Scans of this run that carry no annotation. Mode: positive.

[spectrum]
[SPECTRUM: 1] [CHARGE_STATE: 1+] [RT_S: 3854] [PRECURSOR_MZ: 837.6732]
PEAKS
146.9799:14
184.0709:3
614.6151:3
632.6276:2
654.6075:100
778.5991:41
837.6856:11

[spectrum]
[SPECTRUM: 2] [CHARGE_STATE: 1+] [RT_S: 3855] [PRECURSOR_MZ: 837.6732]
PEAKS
654.7435:4
778.6742:100
779.6777:2

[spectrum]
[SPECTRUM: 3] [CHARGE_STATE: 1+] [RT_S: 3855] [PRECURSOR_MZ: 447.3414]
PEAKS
149.0213:100
209.9298:3
222.9709:3
275.9711:3
349.3621:4
361.8093:4

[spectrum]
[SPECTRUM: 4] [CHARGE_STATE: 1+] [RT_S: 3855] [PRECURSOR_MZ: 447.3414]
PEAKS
305.3438:14
316.9912:49
350.4111:100
405.4187:13

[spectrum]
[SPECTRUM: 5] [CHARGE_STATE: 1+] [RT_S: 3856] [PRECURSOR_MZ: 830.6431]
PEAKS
183.9678:22
645.6589:3
687.7211:6
688.6879:11
689.6558:100
690.4076:3
787.6531:5

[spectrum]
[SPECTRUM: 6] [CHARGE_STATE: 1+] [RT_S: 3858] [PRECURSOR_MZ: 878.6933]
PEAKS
184.0019:100
185.0564:6
566.6635:3
613.5315:2
695.6217:21
735.7257:3
737.6639:49
796.6106:2
810.9700:2
818.8159:5
819.6893:57
842.7424:2
848.8115:3
860.8772:7
869.2654:8

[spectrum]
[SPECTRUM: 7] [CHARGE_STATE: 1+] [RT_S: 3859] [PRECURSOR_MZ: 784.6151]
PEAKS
184.1329:10
259.2626:3
392.4337:2
406.3503:3
420.1994:3
437.2682:3
465.2607:4
579.6393:3
601.4504:3
685.6188:2
725.6710:100
749.7816:2
766.6556:7
767.8829:4
775.6813:4

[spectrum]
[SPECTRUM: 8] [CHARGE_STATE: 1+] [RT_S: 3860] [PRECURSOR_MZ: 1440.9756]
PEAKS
310.0903:11
547.4556:12
666.9011:19
692.6393:21
693.6055:13
720.7386:52
721.5084:22
734.7475:29
748.7269:28
814.2549:20
816.7848:19
818.8501:17
830.7441:15
838.7888:19
851.6146:39
864.6017:34
865.5703:26
868.6124:22
876.8479:11
1075.4205:16
1114.8220:11
1199.3998:17
1278.9727:14
1299.8712:100
1380.9252:32
1419.8536:24
1423.2640:48
1424.1077:41

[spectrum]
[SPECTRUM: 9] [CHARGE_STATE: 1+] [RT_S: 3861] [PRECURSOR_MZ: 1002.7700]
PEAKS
283.9123:4
391.3308:3
392.2477:5
426.1128:4
492.6850:3
504.4027:3
546.5876:7
574.4884:9
575.5898:4
628.6121:3
660.7583:30
678.7872:6
695.6348:4
719.5267:3
737.6421:3
806.4792:5
812.5176:3
840.6187:3
841.9448:3
902.6888:3
942.0283:8
942.7617:7
943.9202:5
949.5596:5
975.3677:4
975.9803:3
984.7429:100
985.5779:13

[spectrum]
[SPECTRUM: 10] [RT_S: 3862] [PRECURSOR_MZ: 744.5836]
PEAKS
183.9687:100
480.5190:2
504.4697:3
603.5776:18
684.6261:33
685.6202:17
686.8939:3
687.6462:2
725.9022:6
726.6929:3
744.5894:28

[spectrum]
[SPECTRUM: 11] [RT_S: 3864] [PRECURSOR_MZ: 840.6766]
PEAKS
183.9678:70
292.3464:3
499.0973:3
510.1174:3
513.3423:4
525.0934:5
600.4603:4
619.7318:7
629.9928:6
631.9122:4
658.5403:9
659.7582:3
660.7865:13
662.9366:5
677.8361:5
678.8212:4
700.8171:4
716.6996:6
717.6699:5
780.8748:16
781.6398:100
786.7930:3
797.5468:14
810.8677:3
813.1636:4
822.8080:10
824.1310:4
831.4998:5

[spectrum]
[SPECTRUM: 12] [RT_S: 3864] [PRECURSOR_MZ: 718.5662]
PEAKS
184.0160:100
478.2563:2
577.5803:13
699.6748:3
700.6256:7
701.6592:6

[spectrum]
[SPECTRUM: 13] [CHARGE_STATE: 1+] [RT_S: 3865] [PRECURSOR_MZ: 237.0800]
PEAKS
116.9667:100
134.9769:11
152.9872:3
195.0335:92
237.0803:3

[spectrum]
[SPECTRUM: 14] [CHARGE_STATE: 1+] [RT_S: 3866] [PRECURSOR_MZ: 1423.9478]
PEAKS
400.2749:9
565.7724:10
689.7144:15
702.7652:10
773.3649:10
832.5396:15
837.5198:11
848.5193:13
849.6514:15
851.7301:9
876.5756:18
888.5610:11
920.9244:11
1000.1904:17
1020.8580:14
1033.8385:17
1065.6842:10
1096.4966:16
1140.2153:20
1142.8307:9
1143.9150:14
1148.0795:9
1346.1317:13
1348.8484:15
1355.9124:10
1363.0034:17
1406.2058:100
1407.3302:9

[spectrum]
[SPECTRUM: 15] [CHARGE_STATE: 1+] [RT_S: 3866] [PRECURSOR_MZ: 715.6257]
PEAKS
184.1033:34
266.1650:18
359.1367:7
375.3645:8
376.7119:8
377.4216:14
411.1557:10
425.6646:13
427.5192:14
431.4960:13
433.5240:21
434.3955:12
470.3482:15
473.3803:14
475.5629:9
508.9381:8
529.5159:13
612.6222:13
641.6121:9
655.5609:55
656.5829:100
657.5834:28
669.9707:10
672.0836:8
672.7715:8
697.6263:95
698.4750:50
706.9092:10

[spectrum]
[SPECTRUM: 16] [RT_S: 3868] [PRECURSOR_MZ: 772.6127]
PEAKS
184.0491:100
497.4599:5
504.4477:5
506.3632:3
713.5586:30
744.7721:5
754.7997:10
755.9060:2
765.2679:2
772.6238:23

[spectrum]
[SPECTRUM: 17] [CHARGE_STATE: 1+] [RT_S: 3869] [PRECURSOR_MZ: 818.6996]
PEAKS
124.9983:8
184.0708:100
185.0744:27
186.0751:17

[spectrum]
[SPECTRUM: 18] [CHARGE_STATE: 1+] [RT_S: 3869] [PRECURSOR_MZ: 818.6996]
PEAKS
184.0822:100
185.0994:32
186.0150:19
187.1190:3
492.4524:2
633.7129:5
677.7382:2
758.9738:4
759.6058:46
775.6686:2
800.7493:34

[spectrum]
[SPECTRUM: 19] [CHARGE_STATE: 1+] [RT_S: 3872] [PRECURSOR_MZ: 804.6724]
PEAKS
184.0399:100
185.0073:31
186.0216:13
621.6741:2
661.6346:3
662.8130:3
663.7250:49
680.7765:18
745.5901:2
786.5999:6
787.3198:2

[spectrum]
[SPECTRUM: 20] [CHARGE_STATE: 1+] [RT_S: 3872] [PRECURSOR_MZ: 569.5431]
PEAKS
145.0377:19
267.2364:100
433.4435:90
454.2334:64
457.4487:48
498.1836:49
526.5483:58
550.2217:30

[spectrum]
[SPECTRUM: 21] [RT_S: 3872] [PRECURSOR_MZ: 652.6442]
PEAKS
266.2805:6
267.2839:9
268.2878:2
284.2909:12
285.2943:16
286.2977:6
297.2745:2
302.3020:3
303.3049:3
616.6204:5
632.6201:2
634.6322:100
652.6451:46

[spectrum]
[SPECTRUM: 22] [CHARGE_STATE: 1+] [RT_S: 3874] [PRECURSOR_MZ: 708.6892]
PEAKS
94.0469:3
94.0854:3
129.0937:3
133.0841:7
146.9810:7
180.8430:4
184.0709:100
185.0743:27
186.0759:13
295.2747:4
346.8180:4
414.0427:3
495.2592:18
551.3197:26
594.4879:3
607.3849:14
677.0084:3

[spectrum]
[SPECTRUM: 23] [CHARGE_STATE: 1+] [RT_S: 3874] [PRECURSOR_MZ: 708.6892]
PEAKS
184.1061:30
277.2727:6
311.2511:11
367.9124:19
398.2997:6
424.2666:15
425.3313:10
452.3021:10
453.3344:5
478.1234:10
484.4138:6
496.5309:7
524.2191:6
526.5980:7
563.6135:12
579.4954:8
581.4185:41
582.4418:54
585.7634:21
663.5968:23
664.5138:6
672.7671:14
679.9362:6
684.1803:8
690.6300:100
691.6017:64
692.5784:6
705.5171:7

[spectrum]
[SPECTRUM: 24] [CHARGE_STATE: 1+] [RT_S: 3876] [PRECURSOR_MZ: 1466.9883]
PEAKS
503.0830:16
692.6488:15
706.5910:19
718.7153:32
720.6815:100
746.6960:93
747.9701:52
748.7812:71
760.7452:28
761.7478:30
765.6653:16
768.6968:30
814.6392:17
826.7076:16
851.8215:27
869.5920:16
891.4846:15
895.6440:27
903.9213:47
932.6200:30
1050.7305:29
1100.6165:30
1144.8472:18
1245.8398:34
1295.2927:25
1381.1085:27
1408.1404:15
1422.9681:23

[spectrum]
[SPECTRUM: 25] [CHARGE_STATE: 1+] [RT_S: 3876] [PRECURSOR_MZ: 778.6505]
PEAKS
124.9983:3
146.9798:9
184.0708:100
185.0744:25
186.0750:10
654.6070:41

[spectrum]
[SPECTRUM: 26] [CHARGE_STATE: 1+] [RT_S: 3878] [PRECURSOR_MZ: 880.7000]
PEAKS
184.0396:100
185.0275:23
185.9919:9
505.3930:4
595.7314:5
604.6967:5
634.8021:5
644.4504:4
653.4602:3
695.6593:6
697.6688:25
726.9719:3
737.7068:4
738.9191:11
739.7195:82
792.8214:5
795.8099:3
803.5961:8
821.0938:10
821.8152:79
822.8588:5
837.7113:6
850.8771:4
851.7583:3
861.8982:4
862.6372:11
863.4662:3
871.1632:8

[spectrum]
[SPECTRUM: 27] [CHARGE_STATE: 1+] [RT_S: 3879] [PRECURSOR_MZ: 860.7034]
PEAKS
184.0219:22
310.0358:7
387.3818:21
474.3553:100
500.5478:3
603.5463:3
604.5037:7
607.6732:4
615.3734:7
629.4440:4
632.6912:5
633.4849:6
673.4813:4
675.5601:10
677.6179:7
708.5133:3
719.6541:5
762.6184:5
800.0173:4
801.6499:22
802.6238:17
804.3772:7
824.7059:5
839.7737:4
841.7692:7
842.5544:29
843.5896:11
851.1499:11

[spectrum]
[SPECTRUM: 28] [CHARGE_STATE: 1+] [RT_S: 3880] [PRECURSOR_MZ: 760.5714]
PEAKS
183.9794:100
184.9601:4
613.6161:2
640.8184:3
730.7291:5
742.1827:3
751.7614:3

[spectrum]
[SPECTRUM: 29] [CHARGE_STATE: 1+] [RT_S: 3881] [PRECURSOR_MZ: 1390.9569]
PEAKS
329.8544:35
650.5035:68
679.4686:46
707.6628:34
709.1190:50
764.5776:52
766.4026:42
774.4930:80
791.4576:48
798.9231:41
801.4379:100
851.0558:65
924.7269:42
940.1267:38
1016.8107:91
1019.7250:87
1034.9751:69
1109.4877:46
1161.1754:76
1187.9891:64
1232.9022:37
1269.8536:44
1305.2148:75
1331.3463:68
1332.2592:48
1346.3578:68
1373.2969:71
1374.1222:49

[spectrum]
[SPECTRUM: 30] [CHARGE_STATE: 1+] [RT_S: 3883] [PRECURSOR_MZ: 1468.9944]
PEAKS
574.6807:10
666.8043:7
692.7760:8
695.7729:10
709.1018:10
720.4777:65
721.7612:19
734.6696:19
748.6807:100
762.6868:14
764.9388:10
768.7109:10
774.7613:8
791.7148:10
807.6112:8
869.6512:13
870.4576:13
877.5420:20
896.6191:22
1039.2876:8
1100.6318:9
1248.8057:10
1338.1687:11
1393.2349:7
1409.2249:12
1410.3087:12
1439.9357:9
1450.5819:26

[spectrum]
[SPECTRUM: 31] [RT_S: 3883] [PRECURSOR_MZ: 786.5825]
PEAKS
184.0017:100
198.0279:2
294.8846:3
318.9576:2
392.2771:6
462.2693:5
474.3895:3
477.4306:4
490.2550:8
505.3893:2
545.5433:7
557.3691:2
594.3297:3
599.5645:5
617.6191:3
650.5412:4
661.5809:3
662.7118:4
711.5455:5
724.9508:4
727.6345:39
731.4150:3
743.5671:3
758.6509:8
778.1838:7

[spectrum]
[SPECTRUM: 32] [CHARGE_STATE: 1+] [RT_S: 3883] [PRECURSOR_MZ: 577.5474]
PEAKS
93.0688:10
95.0844:76
97.1001:100
99.1158:6
107.0843:9
109.0998:57
110.1026:4
111.0792:4
111.1155:58
113.1312:5
121.0996:34
122.1033:4
123.1153:26
125.1308:9
133.0841:4
135.1150:30
137.1306:14
149.1306:12
151.1460:9
163.1461:9
165.1617:7
177.1617:4
179.1772:4
184.0711:3
247.2385:11
251.2321:4
265.2487:19
323.2899:7

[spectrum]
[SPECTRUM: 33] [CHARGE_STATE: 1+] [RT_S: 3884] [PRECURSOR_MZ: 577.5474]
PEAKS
121.1059:24
169.0844:28
190.2091:23
191.1508:15
239.2397:63
265.2747:100
266.2639:69
322.3029:61
374.2068:18
418.1848:43
420.1939:55
428.2564:15
432.2834:28
454.2759:26
493.3841:20
503.4653:95
518.7155:45
532.4526:36
559.7383:75
560.5399:51
566.0346:23
567.4642:22
575.3519:30

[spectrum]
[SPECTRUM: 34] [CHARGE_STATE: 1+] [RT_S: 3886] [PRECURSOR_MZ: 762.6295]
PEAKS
184.0336:100
185.0166:6
186.0639:2
313.1654:2
354.0073:3
381.1233:3
507.2761:2
510.2585:3
511.4373:4
539.6241:3
566.3497:5
617.7643:14
638.7404:3
639.7540:8
664.9536:7
742.7329:4
743.8645:2
762.6388:70

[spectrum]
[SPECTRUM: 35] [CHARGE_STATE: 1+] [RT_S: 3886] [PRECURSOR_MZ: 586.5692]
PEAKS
95.0844:72
109.0995:56
117.9518:29
123.1154:34
135.0788:32
135.1159:35
264.2639:100
305.6859:31
316.1659:26
380.1653:24
413.9141:26
418.3241:25
506.2159:29
576.0760:33

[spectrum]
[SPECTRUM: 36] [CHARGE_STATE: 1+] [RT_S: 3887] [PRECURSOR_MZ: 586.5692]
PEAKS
236.0484:5
243.2121:17
247.1178:12
256.3162:18
269.2451:26
307.1645:8
364.3698:32
379.3052:9
395.3515:14
400.0566:10
472.5613:7
499.1416:15
504.4340:26
513.5255:23
516.1694:11
526.1756:18
527.5238:34
541.9377:18
558.7123:34
559.3633:31
564.2241:11
568.4624:66
569.6567:100
571.2772:8

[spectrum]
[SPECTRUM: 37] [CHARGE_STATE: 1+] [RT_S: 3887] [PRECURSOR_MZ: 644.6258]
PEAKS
252.2654:13
264.2651:100
266.2806:7
278.2807:59
282.2754:18
292.2959:3
296.2910:10

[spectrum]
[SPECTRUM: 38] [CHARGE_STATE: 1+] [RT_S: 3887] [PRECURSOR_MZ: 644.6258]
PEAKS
264.2723:40
278.2946:24
282.3288:3
296.3436:2
380.4248:2
614.6865:15
626.6909:100
627.5743:2

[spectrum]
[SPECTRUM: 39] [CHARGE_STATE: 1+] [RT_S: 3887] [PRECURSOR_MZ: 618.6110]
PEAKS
250.2499:3
252.2654:32
264.2651:100
278.2806:6
282.2754:22
354.3686:3
600.5999:2
618.6071:4

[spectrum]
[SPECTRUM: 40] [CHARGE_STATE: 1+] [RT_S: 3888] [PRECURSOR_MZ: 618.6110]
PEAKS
252.2282:12
264.2336:70
278.2256:4
282.2308:7
354.4292:5
384.3948:2
396.3958:2
588.6462:16
600.6348:100
601.3386:3
618.6137:13

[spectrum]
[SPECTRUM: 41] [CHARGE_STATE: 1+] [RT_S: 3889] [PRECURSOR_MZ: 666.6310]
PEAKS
109.0992:3
156.1363:5
203.1590:3
204.9739:2
207.2413:3
297.2757:7
307.9813:2
311.2899:100
312.2936:81
314.0179:3
325.3073:3
327.1715:5
455.1534:3
565.5822:3
608.2860:3
622.9154:3

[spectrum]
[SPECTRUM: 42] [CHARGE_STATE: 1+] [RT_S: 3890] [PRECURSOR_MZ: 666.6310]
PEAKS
269.2395:2
297.2962:4
311.2469:100
312.2733:69
325.2227:3
356.3634:4
357.4057:3
384.4034:5
387.4171:4
412.4236:2
554.3241:3
604.5164:2
608.5468:3
610.7544:2
611.5277:3
631.7533:3
632.5781:7
649.6155:44
650.3852:8

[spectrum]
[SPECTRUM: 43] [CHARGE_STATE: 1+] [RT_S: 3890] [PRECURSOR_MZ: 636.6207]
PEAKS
184.0944:5
281.1786:3
309.2834:3
311.3316:4
370.1687:2
525.5142:2
542.4832:2
559.1517:3
577.3695:2
578.4489:10
581.2468:16
590.5764:3
600.5948:7
601.5767:4
618.6112:100
619.6630:11
628.1182:5

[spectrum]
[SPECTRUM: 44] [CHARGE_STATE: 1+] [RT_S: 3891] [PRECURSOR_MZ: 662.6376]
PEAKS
151.1019:7
163.0927:8
219.2470:5
237.2706:12
238.2784:13
247.2234:21
248.2354:12
265.1777:71
266.1700:31
294.3026:8
305.3607:6
321.3884:8
398.4365:10
406.4141:7
425.4834:14
426.3449:27
433.9124:8
507.3770:6
588.8143:45
602.7006:17
603.4218:8
605.5195:8
606.5305:15
614.5590:5
620.5634:6
627.7047:11
644.6332:100
645.6291:10

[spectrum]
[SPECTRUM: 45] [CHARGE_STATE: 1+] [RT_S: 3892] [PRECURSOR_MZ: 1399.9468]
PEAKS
395.3571:15
509.7957:14
549.6532:16
798.4829:21
805.5570:13
822.3606:43
823.8729:29
824.7380:21
851.6289:20
853.9589:13
875.0204:14
878.5455:13
913.6257:13
919.9414:17
938.3196:13
1031.8916:15
1139.7944:14
1143.2677:33
1255.8795:18
1268.1279:22
1336.9489:33
1340.3191:35
1352.5463:13
1361.3945:12
1367.2620:14
1367.8800:18
1370.0433:16
1382.1833:100

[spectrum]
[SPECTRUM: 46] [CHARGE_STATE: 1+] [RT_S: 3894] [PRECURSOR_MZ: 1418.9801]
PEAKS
575.5987:56
592.0732:31
682.6096:33
747.5844:27
799.5149:59
802.2271:35
809.6731:29
818.5244:54
825.5803:63
836.8114:34
843.4626:48
844.5938:59
845.5234:32
846.6765:40
853.4738:41
854.4752:47
869.4298:59
872.5713:81
880.5688:50
897.9091:26
1027.5918:55
1082.9396:26
1200.6710:33
1269.4241:32
1353.7491:50
1360.2437:26
1374.8256:100
1400.7653:42

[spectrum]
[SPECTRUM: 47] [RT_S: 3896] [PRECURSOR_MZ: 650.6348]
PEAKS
95.0847:2
252.2655:5
253.2686:5
264.2651:19
265.2685:19
266.2825:13
282.2756:7
283.2787:3
284.2913:35
300.2858:3
302.3015:24
310.3062:3
366.3689:4
614.6146:9
632.6251:100
650.6359:32

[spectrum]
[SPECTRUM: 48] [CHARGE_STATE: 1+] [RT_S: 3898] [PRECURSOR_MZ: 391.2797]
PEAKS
95.1068:4
96.0752:3
104.0697:9
132.9447:2
219.2530:4
259.1875:10
293.2674:3
294.2894:100
317.3908:6
331.3202:4
332.2333:4
373.4119:21

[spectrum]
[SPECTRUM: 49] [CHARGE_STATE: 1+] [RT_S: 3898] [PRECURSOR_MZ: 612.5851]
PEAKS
95.0853:9
141.8950:9
149.0423:11
221.0805:21
222.0863:14
262.2493:82
264.2649:100
283.2596:14
287.0105:11
308.3094:9
311.2863:9
355.0635:31
356.0670:22
357.0627:61
384.7720:8
417.2530:8
431.0872:8
477.9138:8
482.9861:8
510.2119:10

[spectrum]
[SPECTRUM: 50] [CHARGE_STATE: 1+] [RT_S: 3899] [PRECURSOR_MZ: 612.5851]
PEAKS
213.1577:18
240.3051:14
250.2480:13
255.1120:13
264.3145:100
283.3244:37
284.2950:22
354.9828:27
356.1680:75
357.2529:27
384.3422:13
415.2403:13
422.4467:15
424.4304:14
454.4530:29
472.2069:21
512.5007:9
524.3812:12
531.7709:8
535.5472:9
550.0176:10
552.5652:8
555.4844:20
557.3348:11
562.6311:14
570.7905:7
594.4276:66
595.4737:53

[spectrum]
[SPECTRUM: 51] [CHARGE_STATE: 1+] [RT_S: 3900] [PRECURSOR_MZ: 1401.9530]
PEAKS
574.6345:25
575.6618:20
594.7057:25
600.5710:48
621.7349:34
770.7056:25
777.6886:37
778.5878:37
802.6553:51
811.2751:42
824.5995:20
825.6097:30
873.8789:19
904.6906:41
910.6919:24
930.5679:27
1017.8704:63
1085.3718:73
1119.9680:38
1148.8612:27
1209.3087:33
1261.0500:28
1280.1406:25
1343.8159:42
1356.0829:26
1357.7340:26
1383.3690:100
1401.9639:45

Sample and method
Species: Homo sapiens
MS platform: LTQ Orbitrap Velos
Study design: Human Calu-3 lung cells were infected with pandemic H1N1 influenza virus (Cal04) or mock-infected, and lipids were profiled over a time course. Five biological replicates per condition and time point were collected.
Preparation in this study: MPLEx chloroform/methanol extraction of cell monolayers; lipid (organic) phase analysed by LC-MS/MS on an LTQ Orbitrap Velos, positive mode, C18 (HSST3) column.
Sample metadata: method: lipidomics LC-MS/MS, positive mode, C18 column, LTQ Orbitrap Velos; extract: MPLEx chloroform/methanol, organic phase (lipids); strain: Calu-3; treatment: pandemic H1N1 influenza virus (Cal04); time: 7 h; material: cultured lung cells, lipid extract
Title: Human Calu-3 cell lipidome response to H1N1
